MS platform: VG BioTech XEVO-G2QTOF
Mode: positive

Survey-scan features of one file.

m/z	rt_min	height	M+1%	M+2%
222.195	5.27	7.0e2	-	-
278.132	5.27	5.6e2	-	-
1193.524	5.27	6.6e2	-	-
900.408	5.27	5.8e2	53	-
1128.559	5.27	7.3e2	95	46
908.904	5.27	7.1e2	64	-
1104.087	5.27	6.9e2	-	-
1093.528	5.27	5.6e2	-	-
483.224	5.27	1.5e3	-	-
568.224	5.27	1.3e3	-	-
900.401	5.27	5.8e2	53	-
1208.511	5.27	2.0e3	-	-
235.170	5.27	7.2e2	-	-
467.249	5.27	6.1e2	-	-
487.263	5.28	1.7e3	31	-
776.348	5.28	9.3e2	-	-
1104.833	5.28	7.5e2	-	-
177.055	5.28	6.5e2	-	-
1209.512	5.28	1.6e3	53	12
381.136	5.28	1.1e3	25	-
470.266	5.28	7.6e2	-	-
908.409	5.28	6.6e2	-	-
569.233	5.28	6.4e2	33	-
143.106	5.28	6.2e2	-	-
549.216	5.28	1.3e3	-	-
796.353	5.29	1.8e3	26	-
1185.454	5.29	1.6e3	57	-
1105.125	5.29	6.2e2	-	-
281.154	5.29	5.8e2	-	-
433.236	5.29	1.2e3	25	19
1069.509	5.29	9.1e2	-	-
1106.508	5.29	7.4e2	-	-
937.511	5.29	1.7e3	53	23
449.221	5.29	9.6e2	-	-
1070.486	5.29	1.6e3	52	17
265.158	5.29	1.2e3	-	-
776.339	5.29	8.8e2	39	26
531.207	5.29	7.4e2	-	-
452.262	5.29	5.6e2	-	-
415.227	5.30	1.1e3	-	-
445.316	5.30	6.3e2	-	-
618.256	5.30	5.9e2	-	-
1087.492	5.30	8.7e2	-	-
937.497	5.30	6.6e2	-	-
569.221	5.30	5.8e2	-	-
1051.493	5.30	5.6e2	-	-
1185.459	5.30	1.9e3	53	48
1051.469	5.30	1.1e3	-	-
379.122	5.30	7.1e2	38	-
1103.506	5.30	6.9e2	-	-
1053.464	5.30	5.9e2	-	-
1121.498	5.30	1.7e3	-	-
549.206	5.30	1.2e3	-	-
449.239	5.30	9.5e2	-	-
972.520	5.30	5.4e2	-	-
503.263	5.30	1.5e3	-	-
299.165	5.30	1.2e3	-	-
1183.443	5.30	7.4e2	96	-
1067.439	5.30	6.4e2	-	-
1086.445	5.30	6.0e2	-	-
281.152	5.31	8.2e2	-	-
1085.506	5.31	5.9e2	-	-
1122.504	5.31	1.0e3	-	-
971.488	5.31	5.9e2	-	-
1105.508	5.31	1.4e3	-	-
107.085	5.31	6.7e2	-	-
1166.416	5.31	6.5e2	-	-
1165.442	5.31	1.1e3	-	-
586.237	5.31	8.2e2	-	-
971.512	5.31	6.5e2	65	-
449.230	5.32	1.6e3	-	-
1085.473	5.32	1.5e3	58	43
1105.483	5.32	1.5e3	34	-
1167.441	5.32	7.2e2	-	-
281.156	5.32	6.5e2	-	-
549.226	5.32	5.9e2	-	-
415.145	5.32	5.9e2	-	-
1067.466	5.32	1.4e3	-	-
379.118	5.32	7.0e2	28	-
431.210	5.32	6.6e2	-	-
1166.442	5.32	5.9e2	-	-
1203.488	5.32	8.9e2	-	-
1187.479	5.32	8.5e2	-	-
450.235	5.32	6.3e2	-	-
171.090	5.32	6.1e2	-	-
1068.468	5.32	8.1e2	-	-
489.288	5.33	9.9e2	-	-
1086.481	5.33	8.3e2	-	-
551.224	5.33	5.6e2	-	-
569.244	5.33	6.1e2	-	-
1324.513	5.33	6.0e2	-	-
1089.500	5.33	5.9e2	-	-
609.302	5.33	6.2e2	-	-
486.256	5.33	1.4e3	-	-
719.329	5.33	1.3e3	-	-
1203.465	5.33	9.5e2	-	-
301.180	5.33	8.1e2	31	-
1187.466	5.34	6.2e2	-	-
1067.452	5.34	5.5e2	-	-
139.075	5.34	7.8e2	-	-
